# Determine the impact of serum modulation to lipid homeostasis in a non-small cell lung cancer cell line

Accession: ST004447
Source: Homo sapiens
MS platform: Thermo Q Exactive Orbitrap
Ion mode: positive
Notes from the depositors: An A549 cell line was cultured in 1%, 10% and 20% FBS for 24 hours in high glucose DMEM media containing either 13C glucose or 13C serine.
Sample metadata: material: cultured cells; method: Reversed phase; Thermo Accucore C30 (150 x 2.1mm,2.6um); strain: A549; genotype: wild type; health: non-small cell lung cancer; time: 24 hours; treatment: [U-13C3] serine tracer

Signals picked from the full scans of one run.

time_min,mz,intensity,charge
26.77,376.395,1.9e6,1
26.78,1326.277,1.9e6,1
26.79,838.821,1.1e6,1
26.83,668.634,4.2e7,1
26.83,369.351,2.1e7,1
26.83,1319.234,1.6e7,1
26.83,960.895,8.1e6,1
26.83,673.588,3.0e6,1
26.83,321.173,1.9e6,-
26.83,1324.188,1.7e6,1
26.86,1345.248,9.0e5,1
26.88,694.649,3.2e6,1
26.93,1036.925,9.5e5,1
26.95,720.665,3.0e6,1
27.02,934.880,4.8e6,1
27.03,1293.217,9.5e5,1
27.05,746.681,1.9e6,1
27.06,642.618,8.0e6,1
27.06,1267.204,5.0e6,1
27.07,647.573,1.0e6,1
27.11,908.865,2.4e6,1
27.13,772.697,4.1e6,1
27.49,1062.942,1.6e6,1
27.59,1036.926,1.2e6,1
27.60,1014.942,3.0e6,1
27.67,988.927,7.1e6,1
27.81,696.665,4.0e6,1
27.81,369.351,1.9e6,1
27.81,1064.957,1.1e6,1
27.89,748.696,1.4e6,-
27.92,962.911,6.1e6,1
28.04,936.896,1.8e6,1
28.13,670.650,2.9e6,1
28.13,369.351,2.1e6,1
28.72,1016.958,3.1e6,1
28.79,990.943,6.8e6,1
28.81,724.696,1.4e6,1
28.87,776.728,9.8e5,1
28.93,964.927,1.8e6,1
29.33,338.341,2.9e6,-
